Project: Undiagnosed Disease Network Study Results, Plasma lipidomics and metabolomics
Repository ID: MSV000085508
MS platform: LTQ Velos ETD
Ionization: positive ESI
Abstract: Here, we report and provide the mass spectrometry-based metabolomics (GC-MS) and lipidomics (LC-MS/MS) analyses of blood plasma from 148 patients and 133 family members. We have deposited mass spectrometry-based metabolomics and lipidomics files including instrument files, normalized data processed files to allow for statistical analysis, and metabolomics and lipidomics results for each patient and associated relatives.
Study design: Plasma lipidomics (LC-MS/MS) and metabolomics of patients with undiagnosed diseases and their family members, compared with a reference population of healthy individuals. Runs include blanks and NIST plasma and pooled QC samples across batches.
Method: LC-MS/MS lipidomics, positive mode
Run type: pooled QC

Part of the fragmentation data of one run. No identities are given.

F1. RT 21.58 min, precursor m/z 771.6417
strong (>30%): 184.110
medium (5-30%): 711.685 753.799
weak (<5%): 712.661

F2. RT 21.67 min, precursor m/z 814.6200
strong (>30%): 184.028
medium (5-30%): 814.611 185.020 771.493

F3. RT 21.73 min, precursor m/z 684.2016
strong (>30%): 341.018 359.028 355.070 221.084 149.045 225.043 429.088
medium (5-30%): 285.009 239.095 400.985 281.051 299.061 266.999 223.063 475.003 147.066 207.032 418.995

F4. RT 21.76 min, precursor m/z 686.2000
strong (>30%): 343.015 341.017 361.026 359.028 221.084 357.067 355.070 149.045 431.086 360.028 342.018 225.043 356.070
medium (5-30%): 429.088 285.009 239.094 223.080 281.050

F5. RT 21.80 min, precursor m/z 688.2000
strong (>30%): 343.015 361.026 357.067 149.045 344.015 345.014 362.026 360.029 221.084 359.031 363.024 342.017 341.018 223.080
medium (5-30%): 225.043 358.068 433.084 431.087

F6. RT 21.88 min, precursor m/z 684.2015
strong (>30%): 359.028 341.017 355.070 221.084 225.043 149.045 429.088
medium (5-30%): 285.009 400.984 281.051 239.095 299.062 475.002 266.998 207.032 223.064 418.995 147.066

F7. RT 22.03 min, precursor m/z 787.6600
strong (>30%): 184.062
medium (5-30%): 185.070 769.732 768.707 186.104

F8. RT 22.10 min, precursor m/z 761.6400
strong (>30%): 184.082
medium (5-30%): 185.055 743.762 186.049 742.621

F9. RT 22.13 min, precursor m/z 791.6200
strong (>30%): 184.073
medium (5-30%): 185.077 186.077

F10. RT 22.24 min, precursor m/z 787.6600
strong (>30%): 184.077
medium (5-30%): 185.043 769.760 186.132 768.785

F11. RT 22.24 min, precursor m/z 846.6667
strong (>30%): 184.073
medium (5-30%): 787.561 663.567 146.981 641.597 729.832
weak (<5%): 676.523 708.933 620.457 356.745 723.051 391.901

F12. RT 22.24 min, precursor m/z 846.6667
strong (>30%): 787.666 788.711
medium (5-30%): 816.473 184.191 808.709 837.193 663.676 828.867 807.751
weak (<5%): 530.584

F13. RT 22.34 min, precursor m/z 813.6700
strong (>30%): 184.055
medium (5-30%): 185.091 795.761 794.770 186.119

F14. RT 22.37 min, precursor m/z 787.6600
strong (>30%): 184.043
medium (5-30%): 185.055 769.790 768.781 186.031

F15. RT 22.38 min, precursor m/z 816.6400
strong (>30%): 184.057
medium (5-30%): 185.059 186.082 773.591

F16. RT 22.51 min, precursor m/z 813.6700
strong (>30%): 184.041
medium (5-30%): 185.041 794.721 795.715 753.626
weak (<5%): 813.673 186.117

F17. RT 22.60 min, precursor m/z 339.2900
strong (>30%): 265.274
medium (5-30%): 95.101 135.116 109.105 121.119 321.289 81.093 97.125 123.100 83.109 111.143 165.167 177.205 137.100 279.221 322.355 191.160 139.124

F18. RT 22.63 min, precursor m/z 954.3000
strong (>30%): 237.079
medium (5-30%): 238.080 239.076 311.097
weak (<5%): 223.063

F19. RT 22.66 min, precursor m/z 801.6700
strong (>30%): 184.097
medium (5-30%): 782.858 185.077 783.792

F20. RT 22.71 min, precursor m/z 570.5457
strong (>30%): 272.314 225.218 299.291
medium (5-30%): 254.315 328.360 135.146 496.580 149.185 123.143 137.129 553.555
weak (<5%): 207.219

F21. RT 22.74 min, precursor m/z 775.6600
strong (>30%): 184.082
medium (5-30%): 185.036 756.666 757.711

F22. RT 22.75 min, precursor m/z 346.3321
strong (>30%): 272.312
medium (5-30%): 135.162 121.118 149.161 97.119 253.305 111.102 158.159 272.930 109.124
weak (<5%): 136.125 110.126 139.143 122.134 164.212

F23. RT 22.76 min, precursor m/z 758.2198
strong (>30%): 281.051 299.062 341.018 149.045 359.028 415.036 355.070 221.084 225.043
medium (5-30%): 344.976 429.089 239.095 184.073 285.009 147.066 167.055 326.966 475.003

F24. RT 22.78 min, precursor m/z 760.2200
strong (>30%): 149.045 281.051 299.061 221.084 359.028 184.073 341.018 225.043 417.035 343.015 283.048 361.026 301.058 282.051 300.062 415.036 355.070
medium (5-30%): 342.018

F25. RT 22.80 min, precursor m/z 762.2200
strong (>30%): 184.073 149.045 638.584 283.048 281.050 301.059 299.061 343.015 417.035 361.026 221.084 357.067 282.051 300.062
medium (5-30%): 151.042 225.043 419.033 223.080

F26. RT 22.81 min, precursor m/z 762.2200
strong (>30%): 638.723 507.163 505.153 283.073 506.157 431.121 282.090 281.087
medium (5-30%): 433.169 432.172 504.210 284.097 343.036 301.085 285.067 430.154 745.188 357.090

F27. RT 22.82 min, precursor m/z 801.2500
strong (>30%): 184.034
medium (5-30%): 782.883 185.045

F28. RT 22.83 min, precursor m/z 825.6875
strong (>30%): 184.077
medium (5-30%): 766.710 807.815 765.733 796.340

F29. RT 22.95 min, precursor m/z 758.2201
strong (>30%): 503.158 281.051 429.136
medium (5-30%): 299.030 184.087 355.073 341.029 616.731 415.087
weak (<5%): 739.780 741.402

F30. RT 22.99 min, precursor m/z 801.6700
strong (>30%): 184.063
medium (5-30%): 185.054 782.802 783.798
